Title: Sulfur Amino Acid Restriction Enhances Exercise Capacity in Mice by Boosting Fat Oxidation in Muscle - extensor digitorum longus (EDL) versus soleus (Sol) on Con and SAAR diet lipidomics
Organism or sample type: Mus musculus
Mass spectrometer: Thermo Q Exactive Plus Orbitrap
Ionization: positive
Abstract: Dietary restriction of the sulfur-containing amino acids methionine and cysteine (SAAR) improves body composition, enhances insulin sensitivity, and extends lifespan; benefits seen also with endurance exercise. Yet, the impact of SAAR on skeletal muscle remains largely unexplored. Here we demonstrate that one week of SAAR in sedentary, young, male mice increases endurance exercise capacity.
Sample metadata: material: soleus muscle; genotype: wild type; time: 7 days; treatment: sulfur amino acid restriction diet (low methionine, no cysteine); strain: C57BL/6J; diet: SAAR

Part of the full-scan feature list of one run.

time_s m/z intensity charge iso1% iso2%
1068 851.536 1.5e5 - - -
1068 820.847 1.4e5 - - -
1068 273.257 1.2e5 - - -
1068 446.289 9.1e4 - - -
1068 299.164 7.3e4 - - -
1070 699.595 5.9e5 1 49 -
1070 778.692 5.6e5 1 46 -
1070 784.457 4.6e5 1 23 -
1070 792.605 2.8e5 - - -
1070 790.689 2.3e5 1 45 -
1070 400.180 1.9e5 - - -
1070 736.645 1.9e5 - - -
1070 787.710 1.4e5 - - -
1070 626.591 1.1e5 - - -
1070 259.282 8.6e4 - - -
1070 664.643 8.2e4 - - -
1070 732.688 7.8e4 - - -
1071 864.765 3.0e5 1 60 -
1071 786.652 1.5e5 - - -
1071 670.598 1.5e5 - - -
1071 572.525 1.3e5 - - -
1071 761.723 1.1e5 - - -
1071 880.760 1.1e5 - - -
1071 388.253 9.0e4 - - -
1071 474.306 8.6e4 - - -
1071 504.353 8.6e4 - - -
1071 420.246 8.6e4 - - -
1071 589.947 7.9e4 - - -
1072 605.500 1.1e5 - - -
1072 793.710 9.6e4 - - -
1072 889.766 9.3e4 - - -
1072 703.767 8.4e4 - - -
1074 506.332 1.0e5 - - -
1074 691.979 9.9e4 - - -
1074 682.486 7.8e4 - - -
1075 890.780 3.3e5 1 57 -
1075 588.477 3.0e5 - - -
1075 366.372 2.0e5 - - -
1075 914.780 1.1e5 - - -
1075 639.581 9.4e4 - - -
1075 702.213 8.8e4 - - -
1075 490.316 8.6e4 - - -
1075 715.661 6.9e4 - - -
1076 602.493 4.2e5 1 43 -
1076 696.614 3.7e5 1 44 -
1076 300.232 1.4e5 - - -
1076 314.247 9.7e4 - - -
1076 620.519 7.8e4 - - -
1076 675.677 7.5e4 - - -
1078 732.616 6.4e5 1 48 -
1078 271.242 2.9e5 - - -
1078 906.776 2.4e5 1 60 -
1078 255.210 1.0e5 - - -
1078 767.583 1.0e5 - - -
1078 630.512 9.9e4 - - -
1078 710.700 9.8e4 - - -
1078 804.703 9.8e4 - - -
1079 892.905 2.8e5 1 65 -
1079 540.447 1.1e5 - - -
1079 425.174 9.5e4 - - -
1079 600.478 8.1e4 - - -
1081 746.629 2.2e5 1 58 -
1081 512.504 1.5e5 - - -
1081 722.505 8.7e4 - - -
1081 779.443 8.3e4 - - -
1082 760.645 3.5e5 1 50 -
1082 722.628 3.0e5 1 48 -
1082 916.796 1.6e5 - - -
1082 626.571 1.6e5 - - -
1082 527.482 1.6e5 - - -
1082 453.224 9.5e4 - - -
1082 689.981 8.2e4 - - -
1084 795.474 2.9e5 - - -
1084 932.791 1.5e5 1 69 -
1084 836.734 1.3e5 - - -
1084 614.483 1.1e5 - - -
1086 772.642 1.1e5 - - -
1086 678.676 1.0e5 - - -
1086 721.798 9.5e4 - - -
1086 640.587 8.9e4 - - -
1086 940.851 8.7e4 - - -
1086 671.343 7.4e4 - - -
1088 754.692 2.2e5 1 47 -
1088 862.749 2.0e5 - - -
1088 411.310 1.7e5 - - -
1088 586.540 1.2e5 - - -
1088 886.749 9.6e4 - - -
1088 608.634 8.9e4 - - -
1088 798.765 8.8e4 - - -
1088 399.357 8.8e4 - - -
1088 729.706 7.6e4 - - -
1089 866.780 4.0e5 1 55 -
1089 584.561 3.1e5 1 36 -
1089 369.351 1.3e5 - - -
1089 678.712 1.2e5 - - -
1089 696.686 1.2e5 - - -
1089 917.800 9.6e4 - - -
1089 728.587 9.4e4 - - -
1089 591.607 8.9e4 - - -
1089 311.313 8.3e4 - - -
1089 660.352 8.2e4 - - -
1089 289.292 7.9e4 - - -
1089 596.509 7.7e4 - - -
1091 780.707 4.6e5 1 56 26
1091 819.530 3.2e5 1 45 -
1091 340.348 2.6e5 - - -
1091 766.692 1.9e5 1 71 -
1091 609.581 1.6e5 - - -
1091 812.706 1.1e5 - - -
1091 719.621 1.1e5 - - -
1091 626.607 1.0e5 - - -
1091 791.342 9.0e4 - - -
1091 551.503 8.4e4 - - -
1091 577.519 8.1e4 - - -
1092 792.706 3.1e5 1 49 -
1092 794.723 2.5e5 1 48 -
1092 778.722 1.4e5 - - -
1092 870.754 9.7e4 - - -
1092 401.211 8.3e4 - - -
1093 724.715 1.4e5 - - -
1093 522.560 1.3e5 - - -
1093 763.562 9.9e4 - - -
1093 758.741 9.3e4 - - -
1093 610.624 7.8e4 - - -
1095 786.651 4.5e5 1 51 -
1095 892.796 3.2e5 1 70 -
1095 681.419 3.1e5 1 43 -
1095 800.668 2.6e5 1 62 -
1095 940.879 1.6e5 - - -
1095 647.984 1.5e5 - - -
1095 669.439 1.1e5 - - -
1095 344.227 1.0e5 - - -
1095 723.510 9.7e4 - - -
1095 680.690 9.6e4 - - -
1095 912.764 9.6e4 - - -
1096 806.722 3.0e5 1 63 -
1096 511.451 1.3e5 - - -
1096 605.623 1.3e5 - - -
1096 458.347 1.1e5 - - -
1096 352.320 1.1e5 - - -
1096 782.696 9.5e4 - - -
1096 878.817 8.8e4 - - -
1098 539.482 2.8e5 - - -
1098 790.703 2.1e5 1 42 -
1098 371.326 1.4e5 - - -
1098 764.760 1.3e5 - - -
1098 316.320 1.3e5 - - -
1098 312.362 1.2e5 - - -
1098 432.295 9.6e4 - - -
1098 685.435 9.4e4 - - -
1098 593.942 9.3e4 - - -
1098 774.841 8.9e4 - - -
1099 525.466 4.0e5 1 50 -
1099 340.356 1.5e5 - - -
1099 774.661 1.5e5 - - -
1099 412.188 1.2e5 - - -
1099 692.727 9.4e4 - - -
1099 464.321 8.4e4 - - -
1100 814.445 6.0e5 1 45 -
1100 748.644 2.8e5 1 60 -
1100 918.811 1.9e5 1 65 -
1100 442.227 1.5e5 - - -
1100 815.778 1.3e5 - - -
1100 851.536 1.2e5 - - -
1100 698.629 1.0e5 - - -
1100 532.348 8.6e4 - - -
1102 812.488 3.1e5 - - -
1102 781.692 2.2e5 - - -
1102 775.736 1.8e5 - - -
1102 816.718 1.8e5 1 59 -
1102 556.529 1.7e5 - - -
1102 622.649 1.4e5 - - -
1102 879.568 1.4e5 - - -
1102 812.675 1.2e5 - - -
1102 863.752 1.1e5 - - -
1102 556.441 1.1e5 - - -
1102 828.698 1.0e5 - - -
1102 550.628 9.2e4 - - -
1102 490.301 8.9e4 - - -
1102 311.313 8.8e4 - - -
1102 259.282 8.6e4 - - -
1103 489.224 2.8e5 - - -
1103 844.736 1.4e5 - - -
1103 889.767 1.2e5 - - -
1103 699.360 1.2e5 - - -
1103 540.446 1.2e5 - - -
1103 696.649 1.0e5 - - -
1103 804.717 9.0e4 - - -
1104 381.167 4.5e5 1 26 -
1104 724.645 1.9e5 1 48 -
1104 832.738 1.5e5 - - -
1104 300.232 1.4e5 - - -
1104 866.555 9.5e4 - - -
1104 735.435 8.4e4 - - -
1106 600.556 1.3e5 - - -
1106 479.482 1.2e5 - - -
1106 642.342 1.2e5 - - -
1106 555.889 1.0e5 - - -
1106 691.978 9.1e4 - - -
1106 701.026 9.0e4 - - -
1106 430.258 8.4e4 - - -
1106 729.706 8.3e4 - - -
1106 730.352 7.9e4 - - -
1107 441.224 4.5e5 - - -
1107 341.174 1.3e5 - - -
1107 988.788 1.2e5 - - -
1107 314.247 1.0e5 - - -
1107 693.586 9.3e4 - - -
1107 689.982 8.9e4 - - -
1107 619.638 8.9e4 - - -
1107 529.439 8.8e4 - - -
1109 888.763 1.8e5 - - -
1109 931.915 1.6e5 - - -
1109 892.722 1.5e5 1 61 -
1109 628.374 1.3e5 - - -
1109 344.315 1.1e5 - - -
1109 871.756 9.9e4 - - -
1109 420.245 9.4e4 - - -
1109 688.983 8.8e4 - - -
1109 403.211 8.7e4 - - -
1110 918.920 3.8e5 1 72 -
1110 429.320 2.4e5 - - -
1110 717.784 2.1e5 1 51 -
1110 907.924 1.4e5 - - -
1110 394.177 1.2e5 - - -
1110 702.212 8.9e4 - - -
1110 401.211 7.9e4 - - -
1111 734.810 6.4e5 1 62 19
1111 776.676 3.8e5 1 51 -
1111 750.660 3.7e5 1 55 -
1111 467.262 3.1e5 - - -
1111 522.524 2.1e5 - - -
1111 858.752 1.4e5 - - -
1111 256.263 1.2e5 - - -
1111 654.602 1.0e5 - - -
1111 824.769 1.0e5 - - -
1111 448.290 1.0e5 - - -
1111 782.575 1.0e5 - - -
1111 782.724 9.7e4 - - -
1113 823.506 2.0e5 - - -
1113 914.780 1.6e5 1 63 -
1113 505.497 1.6e5 - - -
1113 761.677 1.4e5 - - -
1113 490.228 1.0e5 - - -
1113 838.748 1.0e5 - - -
1114 540.535 4.4e5 1 43 -
1114 607.493 2.6e5 - - -
1114 894.812 1.7e5 1 70 -
1114 614.571 1.1e5 - - -
1114 893.798 9.8e4 - - -
1114 849.671 9.1e4 - - -
1114 271.241 9.0e4 - - -
1116 968.911 5.6e5 1 68 24
1116 572.540 5.5e5 1 48 -
1116 951.884 3.7e5 1 55 -
1116 808.738 2.5e5 1 67 -
1116 698.665 1.5e5 - - -
1116 646.011 1.1e5 - - -
1117 802.693 5.3e5 1 57 -
1117 877.681 4.6e5 1 61 -
1117 853.680 2.5e5 - - -
1117 918.739 2.4e5 1 63 -
1117 854.701 2.3e5 1 66 -
1117 826.669 2.2e5 1 47 -
1117 891.696 1.9e5 1 57 -
1117 713.549 1.7e5 - - -
1117 868.681 1.6e5 - - -
1117 535.378 1.5e5 - - -
1117 467.315 1.2e5 - - -
1117 855.685 1.2e5 - - -
1117 926.722 1.1e5 - - -
1117 534.451 9.8e4 - - -
1117 884.712 7.5e4 - - -
1118 283.263 2.6e5 - - -
1118 944.936 1.6e5 1 64 -
1118 445.223 1.3e5 - - -
1118 636.665 1.1e5 - - -
1118 706.741 9.3e4 - - -
1118 732.688 9.0e4 - - -
1120 612.592 2.1e5 - - -
1120 792.707 1.9e5 - - -
1120 548.540 1.8e5 - - -
1120 847.561 1.8e5 - - -
1120 720.758 1.1e5 - - -
1120 420.245 1.0e5 - - -
1120 920.828 9.7e4 - - -
1121 440.267 3.2e5 - - -
1121 726.660 2.1e5 - - -
1121 731.799 1.8e5 - - -
1121 838.690 1.7e5 1 67 -
1121 512.415 1.2e5 - - -
1121 897.773 1.1e5 - - -
1121 399.357 1.1e5 - - -
1121 639.581 9.0e4 - - -
1123 846.753 5.5e5 - - -
1123 834.753 4.2e5 1 60 -
1124 828.707 5.8e5 1 64 -
1124 739.748 1.5e5 - - -
1124 769.632 1.3e5 - - -
1124 633.654 9.7e4 - - -
1124 413.265 9.2e4 - - -
1124 658.510 7.8e4 - - -
1125 944.754 2.8e5 1 69 -
1125 436.232 2.4e5 - - -
1125 550.592 1.6e5 - - -
1125 817.757 1.4e5 - - -
1127 860.769 4.6e5 1 64 -
1127 402.207 3.5e5 - - -
1127 864.707 3.5e5 1 64 -
1127 795.646 2.5e5 1 53 -
1127 893.584 1.5e5 - - -
1127 691.978 1.0e5 - - -
1127 792.735 9.3e4 - - -
1128 919.600 5.0e5 1 55 -
1128 842.476 3.3e5 1 45 -
1128 906.920 2.7e5 1 75 -
1128 840.520 2.0e5 - - -
1128 896.770 1.5e5 - - -
1128 519.513 1.2e5 - - -
1128 490.316 1.1e5 - - -
1128 593.942 1.0e5 - - -
1128 835.506 9.6e4 - - -
1128 534.363 9.6e4 - - -
1130 752.675 4.9e5 1 61 -
1130 916.796 2.0e5 1 58 -
1130 976.962 1.7e5 1 66 -
1130 536.540 1.3e5 - - -
1130 650.680 1.2e5 - - -
1130 352.320 1.1e5 - - -
1130 757.701 1.0e5 - - -
1130 585.240 9.4e4 - - -
1131 816.754 2.6e5 - - -
1131 570.545 2.5e5 - - -
1131 567.513 2.3e5 - - -
1131 420.218 2.1e5 - - -
1131 556.508 1.4e5 - - -
1131 592.508 1.3e5 - - -
1131 574.555 1.1e5 - - -
1131 714.685 1.0e5 - - -
1131 403.211 1.0e5 - - -
1131 732.802 1.0e5 - - -
1131 689.981 1.0e5 - - -
1131 812.707 1.0e5 - - -
1131 699.360 1.0e5 - - -
1131 722.505 1.0e5 - - -
1131 727.391 7.9e4 - - -
1132 854.722 6.7e5 1 64 21
1132 418.222 5.1e5 - - -
1132 613.271 3.2e5 - - -
1132 513.304 1.9e5 - - -
1132 446.347 1.6e5 - - -
1132 709.680 1.2e5 - - -
1132 418.279 1.2e5 - - -
1132 564.429 1.1e5 - - -
1132 272.185 9.8e4 - - -
1132 540.447 9.4e4 - - -
1132 693.012 9.1e4 - - -
1132 550.628 8.8e4 - - -
1134 553.498 3.3e5 1 42 -
1134 584.561 2.3e5 - - -
1134 448.269 1.9e5 - - -
1134 929.714 1.7e5 - - -
1134 570.524 1.2e5 - - -
1134 626.591 1.2e5 - - -
1135 886.785 6.3e5 1 72 17
1135 821.662 4.2e5 1 55 -
1135 321.315 2.9e5 - - -
1135 890.722 2.6e5 1 62 -
1135 745.815 2.3e5 - - -
1135 431.242 1.4e5 - - -
1135 547.288 1.3e5 - - -
1135 446.289 1.2e5 - - -
1135 279.231 1.1e5 - - -
1135 401.211 1.0e5 - - -
1135 488.321 9.7e4 - - -
1135 490.228 8.4e4 - - -
1137 458.180 2.4e5 - - -
1137 810.754 2.1e5 1 50 -
1137 428.336 2.1e5 - - -
1137 524.540 1.2e5 - - -
1137 360.207 7.8e4 - - -
1138 932.936 2.7e5 - - -
1138 866.779 2.1e5 - - -
1138 614.483 1.3e5 - - -
1138 474.306 1.3e5 - - -
1138 516.208 1.2e5 - - -
1138 458.347 1.2e5 - - -
1138 782.575 8.0e4 - - -
1139 377.214 6.2e5 - - -
1139 970.806 2.5e5 1 67 -
1139 377.195 2.5e5 - - -
1139 746.702 1.7e5 - - -
1139 462.265 1.6e5 - - -
1139 479.518 1.2e5 - - -
1139 510.265 1.1e5 - - -
1139 252.167 1.0e5 - - -
1139 490.301 9.8e4 - - -
1139 460.289 8.6e4 - - -
1139 492.316 8.6e4 - - -
1141 924.800 5.2e5 1 79 -
